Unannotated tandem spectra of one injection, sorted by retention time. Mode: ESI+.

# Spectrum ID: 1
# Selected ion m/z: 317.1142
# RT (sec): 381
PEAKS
88.1133 <2%>
98.9734 <2%>
128.9543 <4%>
214.9548 <2%>
256.9658 <14%>
258.2482 <3%>
282.2407 <3%>
298.9570 <2%>
300.1682 <4%>
317.1158 <100%>

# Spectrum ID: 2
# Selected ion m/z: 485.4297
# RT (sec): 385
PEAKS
59.0630 <26%>
59.0750 <4%>
152.1527 <3%>
240.2365 <4%>
380.9964 <5%>
383.1248 <4%>
384.3288 <5%>
409.3232 <5%>
467.4098 <4%>
485.4327 <100%>

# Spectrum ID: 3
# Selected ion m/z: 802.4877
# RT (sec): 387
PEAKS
223.9705 <2%>
445.2020 <12%>
463.2159 <1%>
532.2347 <18%>
579.5311 <1%>
715.4534 <46%>
742.5911 <1%>
799.9299 <1%>
802.4904 <100%>

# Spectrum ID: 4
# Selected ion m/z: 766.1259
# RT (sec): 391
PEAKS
327.2901 <1%>
328.2946 <1%>
341.2907 <1%>
579.5328 <28%>
580.5365 <78%>
581.5408 <100%>
748.5515 <1%>
749.5498 <4%>

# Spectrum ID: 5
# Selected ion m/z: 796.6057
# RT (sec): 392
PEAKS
198.9724 <3%>
327.2917 <2%>
579.5325 <77%>
580.5400 <15%>
751.5389 <1%>
779.5525 <2%>
779.5862 <1%>
796.5967 <100%>

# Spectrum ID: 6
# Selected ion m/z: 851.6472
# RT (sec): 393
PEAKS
101.1057 <3%>
272.9823 <9%>
579.5334 <22%>
580.5311 <7%>
580.5476 <2%>
764.5419 <7%>
790.4942 <6%>
791.5016 <57%>
834.5864 <3%>
851.6512 <100%>

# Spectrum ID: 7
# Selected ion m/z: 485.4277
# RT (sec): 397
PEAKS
59.0639 <29%>
69.0456 <1%>
207.0983 <2%>
301.1555 <4%>
383.1215 <3%>
384.3477 <4%>
450.4380 <3%>
468.4001 <2%>
468.4452 <11%>
485.4304 <100%>

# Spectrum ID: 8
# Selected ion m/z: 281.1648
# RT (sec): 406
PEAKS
121.0285 <4%>
122.0321 <3%>
123.0327 <3%>
149.0234 <58%>
150.0266 <76%>
151.0284 <100%>
205.0855 <3%>
206.0893 <9%>
207.0915 <19%>
281.1639 <24%>

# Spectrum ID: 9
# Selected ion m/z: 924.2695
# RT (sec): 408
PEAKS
281.0502 <4%>
341.0173 <4%>
355.0701 <17%>
371.1004 <21%>
429.0886 <15%>
445.1200 <12%>
503.1061 <2%>
519.1379 <2%>
889.2340 <11%>
924.2698 <100%>

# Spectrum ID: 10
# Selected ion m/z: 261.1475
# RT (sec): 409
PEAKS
59.0588 <7%>
98.9743 <84%>
140.0013 <37%>
159.0000 <23%>
159.0356 <23%>
160.0008 <49%>
160.0295 <17%>
201.0567 <19%>
242.9476 <28%>
261.1500 <100%>

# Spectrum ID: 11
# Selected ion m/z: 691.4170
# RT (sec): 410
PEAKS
301.1398 <33%>
413.2656 <100%>
691.4144 <33%>

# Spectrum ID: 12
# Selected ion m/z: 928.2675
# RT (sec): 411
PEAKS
356.0670 <10%>
357.0679 <6%>
372.1054 <7%>
431.0846 <9%>
432.0892 <7%>
446.1212 <6%>
808.5171 <8%>
824.4713 <7%>
893.2543 <6%>
928.2666 <100%>

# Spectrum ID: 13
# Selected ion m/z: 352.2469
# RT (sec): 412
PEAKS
73.8745 <1%>
74.0978 <100%>
86.0957 <3%>
88.1107 <2%>
102.1268 <1%>
149.0271 <2%>
279.0951 <2%>
335.2218 <2%>
352.2463 <56%>

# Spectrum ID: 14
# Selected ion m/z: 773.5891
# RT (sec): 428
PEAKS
146.9817 <1%>
184.0733 <16%>
492.3445 <2%>
579.5368 <3%>
601.5154 <8%>
725.5100 <14%>
726.5134 <2%>
762.6014 <100%>
763.6060 <16%>
773.5882 <16%>

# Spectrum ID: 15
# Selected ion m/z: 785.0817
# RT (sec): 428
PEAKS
146.9819 <17%>
455.2548 <4%>
579.5336 <21%>
580.5380 <23%>
601.5173 <42%>
602.5197 <55%>
725.5089 <63%>
726.5118 <100%>
783.0800 <5%>
785.0850 <47%>

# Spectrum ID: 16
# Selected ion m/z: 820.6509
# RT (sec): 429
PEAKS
184.0736 <10%>
762.6003 <100%>
820.6550 <19%>

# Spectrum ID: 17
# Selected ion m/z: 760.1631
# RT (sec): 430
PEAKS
184.0737 <15%>
208.0940 <10%>
264.2707 <64%>
282.2674 <11%>
282.2811 <4%>
429.0956 <5%>
574.4924 <11%>
574.5159 <100%>
574.5557 <11%>
683.4404 <18%>

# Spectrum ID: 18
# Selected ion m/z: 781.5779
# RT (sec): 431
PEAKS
492.3454 <20%>
511.3208 <2%>
579.5332 <7%>
580.5398 <3%>
608.5605 <2%>
646.4435 <6%>
763.6067 <1%>
764.5472 <2%>
764.5855 <1%>
781.5713 <100%>

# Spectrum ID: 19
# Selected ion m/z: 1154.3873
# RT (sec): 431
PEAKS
184.0742 <4%>
602.5089 <3%>
725.5107 <6%>
762.6016 <77%>
763.6136 <7%>
784.5850 <86%>
785.5724 <11%>
785.5992 <3%>
971.4962 <3%>
1154.3861 <100%>

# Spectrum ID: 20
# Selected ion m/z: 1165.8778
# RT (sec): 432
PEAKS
601.5129 <2%>
602.5134 <1%>
725.5112 <6%>
726.5112 <3%>
784.5815 <78%>
785.5842 <38%>
786.5988 <2%>
1165.8792 <100%>

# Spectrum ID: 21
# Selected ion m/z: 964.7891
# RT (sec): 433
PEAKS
413.2668 <19%>
574.5167 <100%>
964.7944 <58%>

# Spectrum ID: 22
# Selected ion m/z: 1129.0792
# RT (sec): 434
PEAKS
574.5165 <55%>
575.5190 <99%>
576.5225 <100%>
577.4431 <4%>
577.5250 <41%>

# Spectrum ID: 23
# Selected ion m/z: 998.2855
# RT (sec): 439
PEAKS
281.0505 <3%>
355.0675 <13%>
371.1014 <15%>
429.0881 <10%>
445.1188 <10%>
503.1070 <6%>
579.5364 <4%>
720.5522 <4%>
963.2526 <10%>
998.2880 <100%>

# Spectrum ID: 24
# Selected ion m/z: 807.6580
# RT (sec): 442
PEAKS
88.1126 <2%>
579.5349 <100%>
580.5359 <3%>
720.5535 <78%>
748.5715 <1%>
807.6562 <94%>

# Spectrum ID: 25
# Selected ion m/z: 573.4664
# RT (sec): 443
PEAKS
59.0629 <11%>
149.0227 <2%>
279.1591 <5%>
355.2882 <3%>
356.2870 <5%>
383.3133 <2%>
384.3219 <4%>
412.3552 <4%>
440.3822 <4%>
573.4697 <100%>

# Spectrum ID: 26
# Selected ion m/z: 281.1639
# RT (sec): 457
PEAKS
121.0286 <4%>
122.0324 <4%>
123.0323 <3%>
149.0226 <67%>
150.0264 <81%>
151.0283 <100%>
205.0856 <3%>
206.0889 <9%>
207.0914 <21%>
281.1627 <24%>

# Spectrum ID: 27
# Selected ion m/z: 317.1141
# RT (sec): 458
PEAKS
98.9738 <1%>
128.9472 <1%>
128.9570 <6%>
256.9554 <3%>
256.9702 <10%>
298.8512 <4%>
317.1158 <100%>

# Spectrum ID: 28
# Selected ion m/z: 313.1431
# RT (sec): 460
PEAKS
65.0401 <4%>
91.0553 <68%>
105.0264 <3%>
121.0276 <4%>
149.0231 <100%>
205.0835 <26%>
239.0711 <12%>
269.0371 <6%>
296.1749 <6%>
313.1402 <51%>

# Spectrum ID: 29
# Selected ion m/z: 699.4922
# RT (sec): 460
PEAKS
120.9695 <1%>
253.2523 <1%>
447.2527 <1%>
538.4617 <1%>
579.5297 <14%>
601.5137 <20%>
682.4689 <1%>
697.2665 <2%>
699.4870 <100%>

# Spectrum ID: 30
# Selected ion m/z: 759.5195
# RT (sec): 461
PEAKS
97.0778 <20%>
664.4572 <1%>
757.0643 <1%>
759.5217 <100%>

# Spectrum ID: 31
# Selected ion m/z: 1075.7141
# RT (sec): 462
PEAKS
355.0690 <3%>
356.0667 <3%>
357.0698 <3%>
371.1015 <3%>
373.1013 <3%>
413.2646 <14%>
447.1191 <2%>
685.4324 <92%>
1041.2601 <5%>
1075.7106 <100%>

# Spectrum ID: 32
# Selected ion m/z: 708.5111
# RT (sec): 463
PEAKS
439.1974 <2%>
495.2610 <3%>
495.2826 <1%>
551.3252 <5%>
593.5021 <4%>
607.3887 <13%>
648.3097 <2%>
663.4487 <25%>
691.4885 <1%>
708.5106 <100%>

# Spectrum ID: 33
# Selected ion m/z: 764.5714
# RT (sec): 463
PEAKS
101.1076 <1%>
102.1282 <11%>
253.2514 <1%>
327.2942 <1%>
340.2854 <1%>
551.3344 <1%>
579.5343 <67%>
607.3889 <1%>
663.4492 <6%>
764.5638 <100%>

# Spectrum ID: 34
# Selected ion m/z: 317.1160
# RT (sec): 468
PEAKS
102.0879 <26%>
128.9536 <24%>
216.9479 <13%>
256.9630 <100%>
282.2458 <29%>

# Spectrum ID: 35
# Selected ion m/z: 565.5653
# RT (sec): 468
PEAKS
281.2946 <4%>
281.3148 <1%>
282.2766 <14%>
299.3070 <4%>
309.3228 <7%>
310.3094 <15%>
327.3378 <7%>
565.5616 <100%>

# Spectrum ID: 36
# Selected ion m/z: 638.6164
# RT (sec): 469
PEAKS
59.0626 <48%>
74.0988 <4%>
301.1358 <40%>
578.9302 <24%>
603.5073 <100%>

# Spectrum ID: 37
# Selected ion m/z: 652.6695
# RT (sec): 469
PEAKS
69.0440 <1%>
88.1136 <16%>
301.1382 <7%>
309.3398 <2%>
565.5469 <4%>
565.5737 <5%>
652.6671 <100%>

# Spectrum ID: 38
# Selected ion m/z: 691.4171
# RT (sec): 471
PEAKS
301.1401 <30%>
413.2654 <100%>
691.4152 <34%>

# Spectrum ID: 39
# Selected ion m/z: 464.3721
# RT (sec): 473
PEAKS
74.0979 <57%>
88.1131 <2%>
165.0403 <2%>
301.1445 <3%>
343.0232 <3%>
429.0947 <3%>
431.0791 <2%>
447.1224 <8%>
447.3513 <3%>
464.3747 <100%>

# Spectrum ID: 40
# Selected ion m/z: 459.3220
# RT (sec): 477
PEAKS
69.0467 <35%>
181.1701 <4%>
301.1396 <100%>
301.2243 <3%>
391.2854 <4%>
398.9253 <5%>
442.3152 <8%>
442.3314 <4%>
442.3873 <3%>
459.3218 <43%>

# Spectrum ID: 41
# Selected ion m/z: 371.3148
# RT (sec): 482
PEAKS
59.0633 <17%>
129.0541 <14%>
164.9512 <8%>
166.9530 <30%>
259.1889 <10%>
266.9805 <21%>
268.9758 <100%>
354.3723 <7%>
355.0995 <7%>
371.3108 <17%>

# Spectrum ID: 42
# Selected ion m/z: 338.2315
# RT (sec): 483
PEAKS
59.0626 <100%>
60.0667 <14%>
60.0833 <23%>
69.0710 <2%>
88.1119 <6%>
256.2614 <4%>
279.1611 <4%>
280.1018 <2%>
303.3151 <3%>
321.3077 <5%>

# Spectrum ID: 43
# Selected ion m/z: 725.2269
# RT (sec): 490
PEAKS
59.0632 <8%>
335.1261 <36%>
413.2646 <28%>
662.9701 <3%>
663.0537 <4%>
663.8735 <3%>
664.4810 <5%>
665.4656 <7%>
708.5151 <3%>
725.2249 <100%>

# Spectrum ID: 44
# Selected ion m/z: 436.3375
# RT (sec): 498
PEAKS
88.1138 <6%>
149.0232 <23%>
235.0646 <4%>
261.0466 <11%>
377.1304 <36%>
391.2876 <20%>
395.0907 <14%>
395.1102 <7%>
419.3167 <16%>
436.3388 <100%>

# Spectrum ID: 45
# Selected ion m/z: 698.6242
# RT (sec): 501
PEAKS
88.1131 <25%>
309.0560 <4%>
425.3271 <5%>
551.4843 <6%>
581.5348 <9%>
583.5400 <13%>
621.4129 <5%>
681.4340 <8%>
681.4656 <4%>
698.6235 <100%>

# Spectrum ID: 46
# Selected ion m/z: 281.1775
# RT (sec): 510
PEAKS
93.0344 <1%>
121.0283 <3%>
122.0316 <3%>
123.0333 <3%>
149.0227 <56%>
150.0261 <81%>
151.0276 <100%>
205.0855 <4%>
206.0891 <8%>
207.0911 <18%>

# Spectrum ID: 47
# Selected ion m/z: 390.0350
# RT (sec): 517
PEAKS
88.1110 <24%>
112.0901 <22%>
149.0238 <34%>
348.9880 <20%>
349.0734 <29%>
355.0726 <22%>
355.2431 <25%>
355.2806 <100%>
373.2325 <32%>
373.3065 <34%>

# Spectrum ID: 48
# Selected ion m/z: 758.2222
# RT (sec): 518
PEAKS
147.0652 <1%>
207.0318 <1%>
221.0846 <3%>
281.0511 <14%>
341.0179 <6%>
355.0696 <5%>
415.0370 <5%>
429.0883 <8%>
503.1064 <13%>
758.2201 <100%>

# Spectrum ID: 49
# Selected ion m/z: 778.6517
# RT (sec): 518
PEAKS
221.0477 <13%>
237.0432 <4%>
461.2892 <5%>
473.3279 <18%>
491.3336 <4%>
579.5297 <6%>
725.6195 <7%>
743.6214 <85%>
761.6361 <16%>
778.6572 <100%>

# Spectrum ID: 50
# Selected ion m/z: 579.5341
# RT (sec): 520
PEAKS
301.1406 <100%>
302.1436 <1%>
579.5318 <33%>

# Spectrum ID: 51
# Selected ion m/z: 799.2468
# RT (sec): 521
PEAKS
59.0624 <7%>
149.0230 <6%>
167.0322 <2%>
279.1591 <4%>
391.2812 <24%>
392.2870 <23%>
485.1996 <2%>
737.4335 <9%>
739.4219 <4%>
799.2457 <100%>

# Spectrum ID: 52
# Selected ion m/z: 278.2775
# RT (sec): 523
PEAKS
121.0284 <4%>
149.0232 <100%>
158.0124 <1%>
205.0859 <16%>

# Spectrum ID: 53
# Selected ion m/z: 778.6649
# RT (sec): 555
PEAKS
221.0471 <14%>
237.0426 <4%>
461.2935 <6%>
473.3284 <22%>
491.3405 <5%>
725.6089 <8%>
743.6195 <97%>
760.6425 <3%>
761.6310 <17%>
778.6540 <100%>

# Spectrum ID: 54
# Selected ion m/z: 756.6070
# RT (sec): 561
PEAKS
337.2405 <13%>
397.2987 <2%>
696.5833 <30%>
714.5905 <1%>
756.6042 <100%>

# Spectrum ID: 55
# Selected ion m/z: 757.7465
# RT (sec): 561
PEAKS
100.1133 <22%>
337.2407 <31%>
338.2443 <19%>
367.2493 <3%>
397.2885 <5%>
398.2944 <4%>
634.5435 <3%>
696.5920 <6%>
697.5892 <78%>
757.7429 <100%>

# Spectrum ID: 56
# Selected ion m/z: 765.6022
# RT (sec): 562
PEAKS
102.1280 <2%>
343.2579 <6%>
344.2599 <2%>
579.5303 <8%>
580.5363 <60%>
664.6512 <2%>
680.6151 <100%>
682.6160 <2%>
683.6261 <14%>
703.6046 <40%>

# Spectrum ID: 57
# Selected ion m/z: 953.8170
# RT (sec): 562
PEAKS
149.0227 <5%>
205.0852 <8%>
279.1587 <38%>
296.1870 <2%>
360.3508 <8%>
640.6252 <100%>
658.6232 <4%>
658.6607 <2%>
675.6630 <44%>
953.8078 <16%>

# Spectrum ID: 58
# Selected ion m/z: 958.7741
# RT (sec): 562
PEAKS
301.1412 <27%>
680.6191 <100%>
958.7731 <37%>

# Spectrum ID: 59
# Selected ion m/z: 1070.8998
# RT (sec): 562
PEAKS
413.2649 <80%>
414.2701 <2%>
679.6279 <1%>
680.6181 <92%>
1070.8938 <100%>

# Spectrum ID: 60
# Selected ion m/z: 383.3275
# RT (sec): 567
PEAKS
104.9924 <1%>
301.1404 <100%>
383.3279 <100%>

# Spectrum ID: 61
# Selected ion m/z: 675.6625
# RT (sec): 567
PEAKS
360.3517 <14%>
640.6281 <100%>
658.6381 <3%>
675.6644 <14%>

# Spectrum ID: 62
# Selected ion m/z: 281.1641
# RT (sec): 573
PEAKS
121.0277 <4%>
122.0306 <3%>
123.0332 <3%>
149.0228 <55%>
150.0260 <83%>
151.0279 <100%>
205.0860 <3%>
206.0887 <8%>
207.0908 <20%>
281.1654 <24%>

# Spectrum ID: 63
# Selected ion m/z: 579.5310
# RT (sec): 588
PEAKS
301.1412 <100%>
302.1449 <1%>
579.5327 <20%>

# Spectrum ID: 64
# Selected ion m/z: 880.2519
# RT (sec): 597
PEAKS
355.0704 <22%>
356.0683 <15%>
357.0692 <9%>
371.0994 <27%>
372.0994 <14%>
445.1212 <9%>
579.5291 <14%>
607.5690 <10%>
820.4451 <42%>
880.2513 <100%>

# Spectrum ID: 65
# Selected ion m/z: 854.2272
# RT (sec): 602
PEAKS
548.7721 <4%>
549.7783 <33%>
550.7812 <4%>
580.5359 <1%>
581.8347 <1%>
612.8870 <2%>
613.8895 <18%>
614.8909 <2%>
819.6639 <1%>
854.2374 <100%>

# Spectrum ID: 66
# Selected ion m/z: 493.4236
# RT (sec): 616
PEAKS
60.0840 <3%>
102.1279 <100%>
103.0882 <3%>
103.1313 <28%>
215.1265 <2%>
384.0244 <1%>
391.2842 <2%>
392.2813 <3%>
392.3031 <2%>
412.1052 <3%>

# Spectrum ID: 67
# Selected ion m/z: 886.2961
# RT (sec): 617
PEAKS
580.8257 <4%>
581.8344 <44%>
582.8359 <5%>
612.8844 <2%>
613.8911 <24%>
614.8948 <2%>
886.2922 <100%>

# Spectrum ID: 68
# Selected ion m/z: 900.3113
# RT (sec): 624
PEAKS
594.8445 <2%>
595.8501 <21%>
596.8558 <20%>
597.8606 <8%>
598.8654 <1%>
610.8718 <1%>
611.8781 <12%>
612.8826 <10%>
613.8922 <3%>
900.3109 <100%>

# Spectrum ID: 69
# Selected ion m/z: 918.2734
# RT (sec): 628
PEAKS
611.9290 <5%>
612.8833 <33%>
613.8893 <100%>
614.8975 <34%>
615.5178 <3%>
615.8929 <5%>
915.4197 <5%>

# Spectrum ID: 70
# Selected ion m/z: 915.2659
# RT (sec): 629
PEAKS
608.8629 <1%>
608.9265 <1%>
609.8677 <22%>
610.8722 <96%>
611.8784 <100%>
612.8844 <80%>
613.8912 <46%>
614.8961 <8%>
912.4144 <4%>

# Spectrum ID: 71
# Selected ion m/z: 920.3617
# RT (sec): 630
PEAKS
611.8827 <1%>
612.8860 <3%>
613.8920 <29%>
614.8950 <48%>
615.8976 <50%>
616.9051 <6%>
917.4183 <2%>
920.3517 <100%>

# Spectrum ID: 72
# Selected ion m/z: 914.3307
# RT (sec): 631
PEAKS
607.8606 <1%>
608.8610 <10%>
609.8665 <58%>
610.8729 <62%>
611.8789 <54%>
612.8854 <39%>
613.8924 <20%>
614.8939 <3%>
911.4115 <3%>
914.3268 <100%>

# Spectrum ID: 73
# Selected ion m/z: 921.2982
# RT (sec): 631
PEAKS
611.8784 <1%>
612.8831 <1%>
613.8915 <3%>
614.8949 <9%>
615.8983 <14%>
616.9012 <13%>
632.8531 <1%>
633.8589 <1%>
918.3492 <1%>
921.3010 <100%>

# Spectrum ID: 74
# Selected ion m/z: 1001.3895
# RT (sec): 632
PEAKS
100.1110 <4%>
101.1068 <2%>
102.1273 <39%>
103.1322 <2%>
916.2812 <3%>
918.2647 <2%>
919.2829 <100%>
920.2775 <4%>
923.3054 <16%>
957.2727 <2%>

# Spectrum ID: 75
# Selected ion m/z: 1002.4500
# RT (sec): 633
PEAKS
102.0900 <1%>
102.1277 <13%>
613.8893 <1%>
917.2602 <2%>
919.2798 <1%>
920.2877 <45%>
921.2944 <6%>
924.3220 <2%>
958.2671 <1%>
1002.4413 <100%>

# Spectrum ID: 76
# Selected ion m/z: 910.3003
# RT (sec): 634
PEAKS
604.8397 <1%>
605.8419 <10%>
606.8477 <13%>
607.8571 <14%>
608.8594 <11%>
609.8693 <8%>
610.8730 <7%>
611.8768 <5%>
612.8873 <3%>
910.3033 <100%>

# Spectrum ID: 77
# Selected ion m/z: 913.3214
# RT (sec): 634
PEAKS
607.8514 <2%>
608.8595 <19%>
609.8665 <23%>
610.8719 <18%>
611.8765 <12%>
612.8843 <7%>
613.8929 <3%>
913.3219 <100%>

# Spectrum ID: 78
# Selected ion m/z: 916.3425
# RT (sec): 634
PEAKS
610.8722 <5%>
611.8788 <41%>
612.8857 <39%>
613.8916 <17%>
614.8934 <2%>
913.4135 <1%>
916.3380 <100%>

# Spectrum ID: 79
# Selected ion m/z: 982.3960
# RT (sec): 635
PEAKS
88.1131 <7%>
611.8850 <16%>
612.9030 <9%>
919.5837 <9%>
922.3016 <41%>
922.4415 <6%>
922.5665 <9%>
923.3159 <100%>
924.3057 <81%>
982.3835 <100%>

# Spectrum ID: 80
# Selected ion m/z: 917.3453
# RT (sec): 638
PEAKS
611.8759 <5%>
612.8854 <46%>
613.8922 <27%>
614.8943 <2%>
914.4136 <1%>
917.3453 <100%>

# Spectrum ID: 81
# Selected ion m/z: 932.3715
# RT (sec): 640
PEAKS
611.8791 <7%>
612.8845 <7%>
613.8940 <2%>
626.9054 <1%>
627.9085 <15%>
628.9142 <11%>
629.9163 <5%>
897.7495 <1%>
915.7541 <1%>
932.3683 <100%>

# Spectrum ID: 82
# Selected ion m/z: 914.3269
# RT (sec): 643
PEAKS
608.8721 <2%>
609.8681 <18%>
610.8734 <18%>
611.8752 <14%>
612.8862 <7%>
613.8795 <2%>
613.9072 <1%>
614.8901 <1%>
914.3232 <100%>

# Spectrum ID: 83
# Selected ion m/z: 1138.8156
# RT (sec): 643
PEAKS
355.0692 <16%>
371.0974 <15%>
372.0965 <9%>
859.7709 <9%>
860.7300 <8%>
860.7694 <9%>
1078.7892 <8%>
1080.8464 <7%>
1103.8198 <7%>
1138.8177 <100%>

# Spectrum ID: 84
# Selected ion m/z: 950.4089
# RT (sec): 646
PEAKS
612.8849 <2%>
613.8910 <23%>
614.8953 <2%>
644.9406 <4%>
645.9476 <41%>
646.9515 <5%>
947.3753 <1%>
950.4061 <100%>

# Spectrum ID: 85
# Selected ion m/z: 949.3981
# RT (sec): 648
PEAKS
611.8726 <1%>
612.8838 <11%>
613.8929 <8%>
614.8903 <1%>
643.9357 <2%>
644.9394 <23%>
645.9462 <13%>
646.9443 <1%>
949.3986 <100%>

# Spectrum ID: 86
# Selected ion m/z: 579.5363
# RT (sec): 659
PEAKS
253.2527 <2%>
301.1415 <73%>
302.1462 <1%>
579.5334 <100%>

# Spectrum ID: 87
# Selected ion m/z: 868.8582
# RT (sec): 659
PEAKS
253.2521 <2%>
254.2561 <2%>
578.6936 <1%>
579.5334 <53%>
580.5363 <97%>
581.5388 <100%>
866.0464 <3%>

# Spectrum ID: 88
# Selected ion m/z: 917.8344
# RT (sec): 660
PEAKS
69.0471 <22%>
612.8852 <17%>
613.8905 <100%>
614.8981 <10%>
827.6552 <4%>
857.7137 <4%>
857.8005 <3%>
857.8239 <3%>
875.7296 <3%>
899.7516 <8%>

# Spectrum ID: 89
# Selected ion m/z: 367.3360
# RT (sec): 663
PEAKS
88.1131 <100%>
89.1161 <34%>
322.3091 <2%>
367.3358 <18%>

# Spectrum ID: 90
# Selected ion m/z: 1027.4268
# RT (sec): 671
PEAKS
225.1954 <1%>
616.9301 <2%>
633.9290 <9%>
634.9340 <72%>
635.9385 <9%>
759.0158 <1%>
760.0168 <12%>
761.0413 <2%>
902.3460 <3%>
1027.4291 <100%>

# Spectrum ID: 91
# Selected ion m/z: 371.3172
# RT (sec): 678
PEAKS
129.0556 <47%>
136.1219 <26%>
148.1218 <20%>
149.1245 <19%>
161.1308 <20%>
162.1366 <21%>
166.9527 <40%>
268.9756 <100%>
353.2794 <15%>
371.3181 <80%>

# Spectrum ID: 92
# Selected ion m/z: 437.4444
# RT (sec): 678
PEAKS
88.1132 <42%>
217.0540 <13%>
235.0637 <7%>
261.0429 <37%>
350.3464 <9%>
377.1256 <100%>
392.2949 <8%>
396.1128 <5%>
420.3218 <9%>
437.4430 <37%>

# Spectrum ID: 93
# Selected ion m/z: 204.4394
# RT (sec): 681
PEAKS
103.9549 <13%>
121.0294 <5%>
123.0804 <11%>
127.9554 <42%>
149.0227 <100%>
163.9681 <15%>
169.0854 <14%>
169.9657 <78%>
186.9918 <52%>
187.0960 <11%>

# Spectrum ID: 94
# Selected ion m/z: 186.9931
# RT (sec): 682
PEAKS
83.0867 <4%>
88.0220 <7%>
104.9925 <100%>
113.9734 <5%>
123.0820 <6%>
127.9565 <19%>
145.0985 <8%>
145.9665 <10%>
169.9662 <20%>
186.9942 <55%>

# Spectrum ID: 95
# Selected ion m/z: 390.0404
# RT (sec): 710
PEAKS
294.9138 <42%>
346.0349 <32%>
349.0614 <51%>
355.0640 <44%>
355.1826 <34%>
355.2307 <31%>
355.2534 <55%>
355.2800 <63%>
355.3013 <40%>
373.3099 <100%>

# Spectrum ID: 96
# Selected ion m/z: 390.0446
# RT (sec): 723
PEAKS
149.0204 <31%>
294.9135 <35%>
313.2730 <30%>
329.9507 <24%>
346.0228 <33%>
349.0594 <38%>
355.0657 <52%>
355.2520 <63%>
355.2828 <100%>
373.3134 <41%>

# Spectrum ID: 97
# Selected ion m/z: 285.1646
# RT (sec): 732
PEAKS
142.0865 <4%>
155.0315 <19%>
165.0030 <3%>
173.0408 <3%>
181.0134 <16%>
224.9818 <3%>
226.9966 <10%>
229.1030 <12%>
266.9868 <3%>
285.1670 <100%>

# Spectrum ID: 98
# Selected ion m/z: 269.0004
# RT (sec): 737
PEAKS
104.9926 <42%>
128.9543 <6%>
164.9535 <10%>
166.9517 <100%>
186.9947 <54%>
194.9585 <11%>
211.0014 <16%>
251.2027 <7%>
251.9695 <42%>
252.1902 <8%>

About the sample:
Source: Mus musculus
Sample: run type: standard; material: lipid standards; strain: C57BL/6
Study: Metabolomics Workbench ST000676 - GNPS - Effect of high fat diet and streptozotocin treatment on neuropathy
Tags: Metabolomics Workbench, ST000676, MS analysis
